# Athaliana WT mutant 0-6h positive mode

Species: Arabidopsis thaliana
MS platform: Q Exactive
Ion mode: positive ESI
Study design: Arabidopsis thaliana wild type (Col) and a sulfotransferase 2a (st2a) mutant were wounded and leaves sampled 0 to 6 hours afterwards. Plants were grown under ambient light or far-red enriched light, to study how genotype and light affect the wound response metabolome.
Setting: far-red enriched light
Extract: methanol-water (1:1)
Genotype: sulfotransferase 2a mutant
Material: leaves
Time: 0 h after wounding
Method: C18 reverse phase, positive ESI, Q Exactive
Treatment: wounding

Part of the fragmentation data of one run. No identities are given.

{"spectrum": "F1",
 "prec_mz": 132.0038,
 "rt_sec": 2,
 "ms2": [
  {"m_z": 60.987, "i": 12},
  {"m_z": 61.011, "i": 37},
  {"m_z": 68.050, "i": 6},
  {"m_z": 72.938, "i": 8},
  {"m_z": 78.998, "i": 15},
  {"m_z": 86.097, "i": 4},
  {"m_z": 90.904, "i": 6},
  {"m_z": 97.008, "i": 35},
  {"m_z": 99.004, "i": 68},
  {"m_z": 122.019, "i": 100}
]}

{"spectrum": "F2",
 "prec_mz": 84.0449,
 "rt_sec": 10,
 "ms2": [
  {"m_z": 56.050, "i": 22},
  {"m_z": 84.045, "i": 100}
]}

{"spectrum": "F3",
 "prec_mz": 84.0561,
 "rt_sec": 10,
 "ms2": [
  {"m_z": 56.050, "i": 13},
  {"m_z": 61.018, "i": 1},
  {"m_z": 67.055, "i": 1},
  {"m_z": 84.056, "i": 100}
]}

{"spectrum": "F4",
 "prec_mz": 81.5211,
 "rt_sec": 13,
 "ms2": [
  {"m_z": 51.465, "i": 5},
  {"m_z": 52.797, "i": 5},
  {"m_z": 56.965, "i": 100},
  {"m_z": 58.505, "i": 7},
  {"m_z": 60.195, "i": 5},
  {"m_z": 65.132, "i": 5},
  {"m_z": 67.510, "i": 27},
  {"m_z": 71.175, "i": 5},
  {"m_z": 77.701, "i": 5},
  {"m_z": 79.055, "i": 27}
]}

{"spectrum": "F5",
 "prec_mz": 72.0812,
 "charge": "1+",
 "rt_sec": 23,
 "ms2": [
  {"m_z": 55.018, "i": 4},
  {"m_z": 55.055, "i": 29},
  {"m_z": 57.058, "i": 10},
  {"m_z": 72.081, "i": 100}
]}

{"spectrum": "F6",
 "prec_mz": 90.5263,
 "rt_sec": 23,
 "ms2": [
  {"m_z": 56.965, "i": 100},
  {"m_z": 70.013, "i": 6},
  {"m_z": 79.018, "i": 10}
]}

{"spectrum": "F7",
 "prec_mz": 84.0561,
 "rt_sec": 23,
 "ms2": [
  {"m_z": 56.050, "i": 14},
  {"m_z": 67.030, "i": 1},
  {"m_z": 84.056, "i": 100}
]}

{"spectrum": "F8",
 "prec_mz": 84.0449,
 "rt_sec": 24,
 "ms2": [
  {"m_z": 56.050, "i": 22},
  {"m_z": 84.045, "i": 100}
]}

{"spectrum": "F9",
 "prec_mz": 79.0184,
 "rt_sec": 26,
 "ms2": [
  {"m_z": 56.965, "i": 100},
  {"m_z": 58.505, "i": 11},
  {"m_z": 63.998, "i": 6},
  {"m_z": 67.510, "i": 36},
  {"m_z": 76.516, "i": 5},
  {"m_z": 79.018, "i": 4},
  {"m_z": 79.022, "i": 7}
]}

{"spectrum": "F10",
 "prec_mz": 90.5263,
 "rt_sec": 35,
 "ms2": [
  {"m_z": 56.965, "i": 100},
  {"m_z": 70.013, "i": 5},
  {"m_z": 79.018, "i": 10}
]}

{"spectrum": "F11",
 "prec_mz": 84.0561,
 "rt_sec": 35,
 "ms2": [
  {"m_z": 56.050, "i": 15},
  {"m_z": 84.056, "i": 100}
]}

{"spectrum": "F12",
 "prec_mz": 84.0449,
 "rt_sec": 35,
 "ms2": [
  {"m_z": 56.050, "i": 21},
  {"m_z": 67.030, "i": 1},
  {"m_z": 84.045, "i": 100}
]}

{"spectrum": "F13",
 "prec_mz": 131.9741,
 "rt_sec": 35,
 "ms2": [
  {"m_z": 60.987, "i": 10},
  {"m_z": 61.011, "i": 38},
  {"m_z": 68.050, "i": 7},
  {"m_z": 72.938, "i": 7},
  {"m_z": 78.998, "i": 14},
  {"m_z": 80.993, "i": 7},
  {"m_z": 90.904, "i": 7},
  {"m_z": 97.008, "i": 33},
  {"m_z": 99.004, "i": 66},
  {"m_z": 122.019, "i": 100}
]}

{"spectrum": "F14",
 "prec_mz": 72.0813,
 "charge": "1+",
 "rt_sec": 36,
 "ms2": [
  {"m_z": 55.018, "i": 4},
  {"m_z": 55.055, "i": 34},
  {"m_z": 57.058, "i": 12},
  {"m_z": 72.081, "i": 100}
]}

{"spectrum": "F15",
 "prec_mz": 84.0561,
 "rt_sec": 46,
 "ms2": [
  {"m_z": 56.050, "i": 11},
  {"m_z": 67.055, "i": 1},
  {"m_z": 76.878, "i": 1},
  {"m_z": 84.056, "i": 100}
]}

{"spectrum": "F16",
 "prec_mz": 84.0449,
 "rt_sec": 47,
 "ms2": [
  {"m_z": 56.050, "i": 22},
  {"m_z": 84.045, "i": 100}
]}

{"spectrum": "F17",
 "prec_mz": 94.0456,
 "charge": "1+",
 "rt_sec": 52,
 "ms2": [
  {"m_z": 62.024, "i": 18},
  {"m_z": 67.030, "i": 6},
  {"m_z": 71.030, "i": 100},
  {"m_z": 80.035, "i": 5}
]}

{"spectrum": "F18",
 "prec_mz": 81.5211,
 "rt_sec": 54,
 "ms2": [
  {"m_z": 56.965, "i": 100},
  {"m_z": 58.505, "i": 14},
  {"m_z": 67.510, "i": 34},
  {"m_z": 78.795, "i": 4},
  {"m_z": 79.055, "i": 23}
]}

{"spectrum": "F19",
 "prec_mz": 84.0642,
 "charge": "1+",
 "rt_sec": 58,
 "ms2": [
  {"m_z": 56.050, "i": 100}
]}

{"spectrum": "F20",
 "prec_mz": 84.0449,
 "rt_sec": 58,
 "ms2": [
  {"m_z": 56.050, "i": 18},
  {"m_z": 67.055, "i": 1},
  {"m_z": 84.045, "i": 100}
]}

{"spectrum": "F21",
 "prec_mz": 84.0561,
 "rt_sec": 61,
 "ms2": [
  {"m_z": 56.050, "i": 12},
  {"m_z": 84.056, "i": 100}
]}

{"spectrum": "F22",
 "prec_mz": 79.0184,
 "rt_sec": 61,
 "ms2": [
  {"m_z": 56.965, "i": 100},
  {"m_z": 58.505, "i": 10},
  {"m_z": 63.998, "i": 7},
  {"m_z": 67.510, "i": 31},
  {"m_z": 76.516, "i": 5},
  {"m_z": 79.018, "i": 5},
  {"m_z": 79.022, "i": 7}
]}

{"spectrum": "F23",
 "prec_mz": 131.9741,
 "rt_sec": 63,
 "ms2": [
  {"m_z": 60.987, "i": 15},
  {"m_z": 61.011, "i": 54},
  {"m_z": 68.050, "i": 7},
  {"m_z": 72.938, "i": 8},
  {"m_z": 78.998, "i": 18},
  {"m_z": 80.993, "i": 9},
  {"m_z": 90.904, "i": 8},
  {"m_z": 97.008, "i": 34},
  {"m_z": 99.004, "i": 77},
  {"m_z": 122.019, "i": 100}
]}

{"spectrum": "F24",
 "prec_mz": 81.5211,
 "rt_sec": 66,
 "ms2": [
  {"m_z": 56.965, "i": 100},
  {"m_z": 65.068, "i": 4},
  {"m_z": 79.055, "i": 20}
]}

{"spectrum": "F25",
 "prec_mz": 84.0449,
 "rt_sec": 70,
 "ms2": [
  {"m_z": 56.050, "i": 23},
  {"m_z": 67.030, "i": 1},
  {"m_z": 84.045, "i": 100}
]}

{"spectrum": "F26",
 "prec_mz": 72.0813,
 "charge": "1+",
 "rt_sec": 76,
 "ms2": [
  {"m_z": 55.018, "i": 3},
  {"m_z": 55.055, "i": 34},
  {"m_z": 57.058, "i": 11},
  {"m_z": 72.081, "i": 100}
]}

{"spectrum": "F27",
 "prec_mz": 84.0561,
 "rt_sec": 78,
 "ms2": [
  {"m_z": 56.050, "i": 11},
  {"m_z": 67.030, "i": 1},
  {"m_z": 84.056, "i": 100}
]}

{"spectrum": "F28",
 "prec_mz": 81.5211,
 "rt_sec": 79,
 "ms2": [
  {"m_z": 53.039, "i": 6},
  {"m_z": 56.965, "i": 100},
  {"m_z": 63.947, "i": 4},
  {"m_z": 79.055, "i": 14}
]}

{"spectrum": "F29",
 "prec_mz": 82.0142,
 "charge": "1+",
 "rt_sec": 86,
 "ms2": [
  {"m_z": 56.965, "i": 12},
  {"m_z": 62.024, "i": 23},
  {"m_z": 71.030, "i": 100}
]}

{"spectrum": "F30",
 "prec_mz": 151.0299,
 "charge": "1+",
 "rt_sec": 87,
 "ms2": [
  {"m_z": 68.983, "i": 36},
  {"m_z": 69.984, "i": 100},
  {"m_z": 83.015, "i": 64},
  {"m_z": 86.993, "i": 25},
  {"m_z": 87.994, "i": 66},
  {"m_z": 101.025, "i": 52},
  {"m_z": 106.004, "i": 22},
  {"m_z": 111.010, "i": 35},
  {"m_z": 128.019, "i": 17},
  {"m_z": 129.020, "i": 86}
]}

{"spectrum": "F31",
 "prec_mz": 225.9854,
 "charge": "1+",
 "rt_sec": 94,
 "ms2": [
  {"m_z": 56.965, "i": 19},
  {"m_z": 84.960, "i": 100},
  {"m_z": 118.986, "i": 13},
  {"m_z": 136.996, "i": 48},
  {"m_z": 155.007, "i": 16},
  {"m_z": 162.007, "i": 20},
  {"m_z": 164.991, "i": 50},
  {"m_z": 192.986, "i": 28},
  {"m_z": 202.970, "i": 15},
  {"m_z": 220.981, "i": 57}
]}

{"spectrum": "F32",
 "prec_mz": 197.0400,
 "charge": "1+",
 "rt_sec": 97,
 "ms2": [
  {"m_z": 68.983, "i": 31},
  {"m_z": 82.014, "i": 22},
  {"m_z": 86.993, "i": 33},
  {"m_z": 100.025, "i": 34},
  {"m_z": 105.004, "i": 19},
  {"m_z": 110.009, "i": 18},
  {"m_z": 118.035, "i": 5},
  {"m_z": 128.019, "i": 100},
  {"m_z": 146.030, "i": 13}
]}

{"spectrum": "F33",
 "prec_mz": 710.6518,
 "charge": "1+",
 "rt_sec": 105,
 "ms2": [
  {"m_z": 122.925, "i": 85},
  {"m_z": 206.886, "i": 100},
  {"m_z": 290.847, "i": 21}
]}

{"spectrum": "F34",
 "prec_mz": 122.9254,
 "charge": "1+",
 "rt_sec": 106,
 "ms2": [
  {"m_z": 54.035, "i": 37},
  {"m_z": 55.030, "i": 46},
  {"m_z": 68.050, "i": 45},
  {"m_z": 69.045, "i": 52},
  {"m_z": 80.050, "i": 64},
  {"m_z": 81.045, "i": 78},
  {"m_z": 83.061, "i": 100},
  {"m_z": 96.045, "i": 61},
  {"m_z": 101.026, "i": 75},
  {"m_z": 112.039, "i": 51}
]}

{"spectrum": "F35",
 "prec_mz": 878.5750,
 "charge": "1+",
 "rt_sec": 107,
 "ms2": [
  {"m_z": 122.925, "i": 93},
  {"m_z": 181.961, "i": 6},
  {"m_z": 206.886, "i": 100},
  {"m_z": 222.988, "i": 15},
  {"m_z": 290.847, "i": 52}
]}

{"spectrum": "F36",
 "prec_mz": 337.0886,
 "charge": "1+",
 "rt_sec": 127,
 "ms2": [
  {"m_z": 97.061, "i": 34},
  {"m_z": 98.985, "i": 100},
  {"m_z": 100.989, "i": 40},
  {"m_z": 112.896, "i": 36},
  {"m_z": 132.958, "i": 38},
  {"m_z": 162.136, "i": 35},
  {"m_z": 218.014, "i": 85},
  {"m_z": 218.022, "i": 38},
  {"m_z": 224.260, "i": 35},
  {"m_z": 337.089, "i": 84}
]}

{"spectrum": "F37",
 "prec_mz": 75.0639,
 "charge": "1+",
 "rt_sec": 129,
 "ms2": [
  {"m_z": 57.045, "i": 95},
  {"m_z": 57.053, "i": 32},
  {"m_z": 58.029, "i": 100}
]}

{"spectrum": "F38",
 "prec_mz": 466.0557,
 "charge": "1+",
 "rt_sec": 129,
 "ms2": [
  {"m_z": 63.023, "i": 4},
  {"m_z": 109.057, "i": 4},
  {"m_z": 162.870, "i": 5},
  {"m_z": 165.995, "i": 5},
  {"m_z": 185.042, "i": 24},
  {"m_z": 203.052, "i": 33},
  {"m_z": 203.949, "i": 5},
  {"m_z": 356.302, "i": 4},
  {"m_z": 365.105, "i": 100},
  {"m_z": 381.080, "i": 4}
]}

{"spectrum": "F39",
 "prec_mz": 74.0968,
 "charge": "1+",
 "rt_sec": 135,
 "ms2": [
  {"m_z": 56.050, "i": 100},
  {"m_z": 56.888, "i": 6},
  {"m_z": 57.034, "i": 17},
  {"m_z": 64.421, "i": 5},
  {"m_z": 64.793, "i": 6},
  {"m_z": 69.756, "i": 5},
  {"m_z": 70.982, "i": 6},
  {"m_z": 72.248, "i": 6},
  {"m_z": 72.554, "i": 6},
  {"m_z": 74.097, "i": 63}
]}

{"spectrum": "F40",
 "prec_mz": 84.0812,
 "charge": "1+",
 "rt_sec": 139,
 "ms2": [
  {"m_z": 53.003, "i": 4},
  {"m_z": 56.050, "i": 100},
  {"m_z": 84.081, "i": 38}
]}

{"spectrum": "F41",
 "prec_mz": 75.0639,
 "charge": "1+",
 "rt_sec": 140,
 "ms2": [
  {"m_z": 56.965, "i": 4},
  {"m_z": 57.045, "i": 67},
  {"m_z": 57.053, "i": 20},
  {"m_z": 58.029, "i": 100}
]}

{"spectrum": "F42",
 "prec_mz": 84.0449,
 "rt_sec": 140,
 "ms2": [
  {"m_z": 56.050, "i": 20},
  {"m_z": 84.045, "i": 100}
]}

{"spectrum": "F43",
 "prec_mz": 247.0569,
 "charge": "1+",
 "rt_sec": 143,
 "ms2": [
  {"m_z": 98.985, "i": 100},
  {"m_z": 173.021, "i": 16},
  {"m_z": 229.032, "i": 65}
]}

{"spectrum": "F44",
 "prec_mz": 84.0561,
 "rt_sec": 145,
 "ms2": [
  {"m_z": 56.050, "i": 15},
  {"m_z": 84.056, "i": 100}
]}

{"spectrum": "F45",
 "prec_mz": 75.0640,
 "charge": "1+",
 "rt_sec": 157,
 "ms2": [
  {"m_z": 56.965, "i": 51},
  {"m_z": 57.045, "i": 75},
  {"m_z": 57.054, "i": 13},
  {"m_z": 58.029, "i": 100}
]}

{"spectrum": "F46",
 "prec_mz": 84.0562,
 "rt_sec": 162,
 "ms2": [
  {"m_z": 56.050, "i": 13},
  {"m_z": 67.030, "i": 1},
  {"m_z": 67.055, "i": 1},
  {"m_z": 84.056, "i": 100}
]}

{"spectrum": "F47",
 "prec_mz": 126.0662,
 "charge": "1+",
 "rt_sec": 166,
 "ms2": [
  {"m_z": 56.965, "i": 15},
  {"m_z": 84.960, "i": 100},
  {"m_z": 102.971, "i": 13}
]}

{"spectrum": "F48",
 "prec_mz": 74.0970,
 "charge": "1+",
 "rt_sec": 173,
 "ms2": [
  {"m_z": 56.050, "i": 45},
  {"m_z": 57.034, "i": 13},
  {"m_z": 57.071, "i": 2},
  {"m_z": 74.097, "i": 100}
]}

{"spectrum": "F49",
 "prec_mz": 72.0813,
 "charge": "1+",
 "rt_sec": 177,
 "ms2": [
  {"m_z": 53.039, "i": 2},
  {"m_z": 55.019, "i": 4},
  {"m_z": 55.055, "i": 53},
  {"m_z": 57.058, "i": 17},
  {"m_z": 72.081, "i": 100}
]}

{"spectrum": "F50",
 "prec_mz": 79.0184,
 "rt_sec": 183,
 "ms2": [
  {"m_z": 56.965, "i": 100},
  {"m_z": 58.505, "i": 9},
  {"m_z": 61.011, "i": 5},
  {"m_z": 63.998, "i": 15},
  {"m_z": 67.510, "i": 36},
  {"m_z": 79.022, "i": 20}
]}

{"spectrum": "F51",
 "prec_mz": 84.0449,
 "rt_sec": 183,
 "ms2": [
  {"m_z": 56.050, "i": 23},
  {"m_z": 84.045, "i": 100}
]}

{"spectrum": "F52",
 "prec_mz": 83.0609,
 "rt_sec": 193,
 "ms2": [
  {"m_z": 50.932, "i": 4},
  {"m_z": 55.055, "i": 13},
  {"m_z": 56.050, "i": 5},
  {"m_z": 67.068, "i": 4},
  {"m_z": 69.894, "i": 4},
  {"m_z": 76.006, "i": 3},
  {"m_z": 83.061, "i": 100}
]}

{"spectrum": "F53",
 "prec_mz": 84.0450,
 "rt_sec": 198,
 "ms2": [
  {"m_z": 56.050, "i": 22},
  {"m_z": 67.055, "i": 1},
  {"m_z": 84.045, "i": 100}
]}

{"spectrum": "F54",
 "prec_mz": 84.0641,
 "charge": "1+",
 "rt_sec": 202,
 "ms2": [
  {"m_z": 56.050, "i": 100},
  {"m_z": 67.030, "i": 7}
]}

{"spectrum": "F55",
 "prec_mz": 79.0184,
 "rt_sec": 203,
 "ms2": [
  {"m_z": 56.965, "i": 100},
  {"m_z": 58.505, "i": 9},
  {"m_z": 63.998, "i": 8},
  {"m_z": 67.510, "i": 30},
  {"m_z": 79.022, "i": 10}
]}

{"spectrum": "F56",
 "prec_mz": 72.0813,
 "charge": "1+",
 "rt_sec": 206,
 "ms2": [
  {"m_z": 55.018, "i": 5},
  {"m_z": 55.055, "i": 49},
  {"m_z": 57.058, "i": 13},
  {"m_z": 72.081, "i": 100}
]}

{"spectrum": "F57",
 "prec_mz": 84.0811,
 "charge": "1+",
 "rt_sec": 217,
 "ms2": [
  {"m_z": 56.050, "i": 100},
  {"m_z": 67.030, "i": 5},
  {"m_z": 84.081, "i": 27}
]}

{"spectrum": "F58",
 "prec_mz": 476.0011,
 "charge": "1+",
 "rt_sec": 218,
 "ms2": [
  {"m_z": 56.965, "i": 81},
  {"m_z": 88.937, "i": 16},
  {"m_z": 98.976, "i": 78},
  {"m_z": 116.986, "i": 36},
  {"m_z": 185.989, "i": 23},
  {"m_z": 202.021, "i": 48},
  {"m_z": 220.031, "i": 15},
  {"m_z": 244.031, "i": 21},
  {"m_z": 260.026, "i": 58},
  {"m_z": 278.036, "i": 100}
]}

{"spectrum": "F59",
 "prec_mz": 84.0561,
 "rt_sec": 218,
 "ms2": [
  {"m_z": 56.050, "i": 12},
  {"m_z": 67.055, "i": 1},
  {"m_z": 84.056, "i": 100}
]}

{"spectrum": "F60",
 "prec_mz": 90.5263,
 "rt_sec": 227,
 "ms2": [
  {"m_z": 56.965, "i": 100},
  {"m_z": 70.013, "i": 4},
  {"m_z": 79.018, "i": 10}
]}
